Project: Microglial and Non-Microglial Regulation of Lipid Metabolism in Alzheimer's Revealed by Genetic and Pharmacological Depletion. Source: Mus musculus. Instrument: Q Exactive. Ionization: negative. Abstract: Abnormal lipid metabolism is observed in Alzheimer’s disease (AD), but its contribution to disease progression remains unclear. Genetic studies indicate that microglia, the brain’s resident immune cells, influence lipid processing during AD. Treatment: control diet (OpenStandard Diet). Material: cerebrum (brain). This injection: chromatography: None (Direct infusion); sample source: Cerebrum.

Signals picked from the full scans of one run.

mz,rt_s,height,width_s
830.589,216,2.4e4,10
936.838,216,2.2e4,8
783.978,216,2.0e4,5
740.382,216,2.0e4,19
756.934,216,1.8e4,3
856.506,216,1.7e4,7
850.569,216,1.6e4,11
617.330,216,1.5e4,22
604.252,216,1.5e4,4
771.953,216,1.4e4,4
845.607,216,1.6e4,6
702.963,216,1.6e4,9
746.970,217,2.6e4,8
834.946,217,2.2e4,13
902.637,217,1.8e4,7
822.542,217,1.8e4,5
809.612,217,1.3e4,6
919.835,217,2.6e4,10
721.461,217,2.5e4,17
691.526,217,2.0e4,25
561.378,218,1.6e4,3
842.503,218,1.5e4,9
872.839,218,2.6e4,16
760.468,218,1.6e4,12
720.398,218,1.4e4,5
633.331,219,2.8e4,9
563.118,219,2.8e4,25
684.539,219,2.7e4,6
846.525,219,2.7e4,20
776.555,219,2.5e4,9
634.335,219,2.5e4,25
907.531,219,2.4e4,5
897.208,219,2.4e4,4
660.386,219,2.4e4,19
643.289,219,2.3e4,27
722.338,219,2.2e4,6
783.476,219,2.0e4,4
736.948,219,1.9e4,5
721.479,219,1.8e4,6
865.570,219,1.7e4,15
711.531,219,1.7e4,4
551.209,219,1.7e4,5
586.322,219,1.6e4,18
968.845,219,1.5e4,4
632.436,219,1.4e4,4
733.413,219,2.2e4,18
786.945,219,1.2e4,6
666.343,220,1.8e4,9
585.362,220,1.6e4,9
573.328,220,1.5e4,19
796.986,221,2.6e4,4
752.006,221,2.2e4,23
925.923,221,1.4e4,4
599.362,221,1.3e4,3
772.396,221,2.7e4,23
913.578,221,2.5e4,19
892.642,221,2.2e4,13
730.545,221,1.9e4,8
699.977,221,1.7e4,4
940.827,222,2.2e4,7
711.978,223,2.8e4,14
860.523,223,2.1e4,7
867.505,223,2.0e4,5
894.941,223,2.0e4,21
721.962,223,2.0e4,4
606.377,223,1.8e4,4
769.532,223,1.6e4,6
736.438,223,1.5e4,6
742.537,223,2.8e4,20
888.847,223,2.5e4,35
902.932,223,2.4e4,9
795.514,223,2.3e4,13
729.542,223,2.1e4,25
841.567,223,1.9e4,4
745.500,223,1.7e4,3
893.932,223,1.6e4,21
983.810,223,1.5e4,14
717.524,223,1.3e4,3
725.936,224,2.7e4,10
806.528,224,2.5e4,12
997.824,224,2.3e4,3
646.360,224,2.1e4,25
893.619,224,2.0e4,6
768.543,224,1.7e4,6
729.561,224,1.6e4,3
845.607,224,1.6e4,7
649.406,224,1.4e4,4
595.385,224,1.3e4,4
637.538,225,2.4e4,18
808.568,225,1.7e4,18
826.549,225,1.6e4,4
655.549,225,1.3e4,4
818.531,225,2.6e4,8
944.541,225,2.5e4,13
819.515,225,2.3e4,8
690.386,225,2.2e4,19
908.922,225,2.1e4,14
828.933,225,2.0e4,4
758.969,225,2.0e4,13
678.471,225,1.6e4,13
837.944,225,1.5e4,7
958.789,225,1.4e4,9
835.584,226,2.6e4,14
683.499,226,2.4e4,9
664.425,226,2.4e4,19
699.477,226,1.9e4,7
897.208,226,1.6e4,12
822.542,226,1.3e4,4
644.385,227,2.8e4,7
647.463,227,2.8e4,11
870.619,227,2.6e4,4
843.592,227,2.6e4,5
675.484,227,2.5e4,19
775.933,227,2.4e4,8
862.553,227,2.3e4,17
670.957,227,2.2e4,19
721.461,227,2.1e4,12
825.452,227,1.9e4,7
877.624,227,1.8e4,8
657.484,227,1.8e4,13
785.992,227,1.7e4,9
680.361,227,1.7e4,3
819.488,227,1.4e4,4
877.588,227,1.3e4,5
765.431,228,1.5e4,6
734.415,228,1.3e4,6
802.956,228,2.0e4,14
675.939,228,1.8e4,6
617.329,228,1.5e4,5
605.317,228,1.2e4,4
816.530,229,2.1e4,8
783.476,229,1.8e4,3
719.398,229,1.6e4,10
736.948,229,1.6e4,3
831.536,229,2.0e4,7
569.308,229,1.8e4,3
692.957,229,1.2e4,2
722.338,231,2.4e4,16
856.928,231,2.0e4,17
880.607,231,2.0e4,6
721.962,231,2.0e4,7
781.515,231,1.9e4,4
655.549,231,1.8e4,7
679.466,231,1.8e4,8
597.472,231,1.8e4,13
588.323,231,1.5e4,5
727.525,231,1.4e4,4
882.847,232,2.8e4,6
744.951,232,2.8e4,4
855.499,232,2.6e4,4
846.525,232,2.4e4,9
796.510,232,2.4e4,8
736.438,232,2.2e4,6
819.515,232,1.9e4,9
567.533,232,1.5e4,8
621.420,232,1.3e4,4
825.930,235,2.3e4,17
993.925,236,2.8e4,4
583.229,236,2.7e4,6
920.940,236,2.7e4,4
729.454,236,2.7e4,4
886.938,236,2.6e4,4
787.566,236,2.5e4,8
818.532,236,2.5e4,4
644.957,236,2.3e4,6
919.835,236,2.3e4,4
666.441,236,2.3e4,25
561.377,236,2.0e4,4
565.518,236,2.0e4,16
818.579,236,1.8e4,13
859.470,236,1.8e4,10
586.322,236,1.7e4,3
908.638,236,1.7e4,6
759.535,236,1.7e4,7
558.291,236,1.6e4,8
724.946,236,8.8e3,5
942.805,236,1.8e4,4
721.479,236,1.5e4,4
722.511,237,2.8e4,7
714.497,237,2.4e4,5
877.624,237,1.6e4,4
675.485,238,1.5e4,6
693.702,238,1.1e4,3
681.355,238,1.0e4,4
819.534,238,1.2e4,3
724.430,240,1.5e4,2
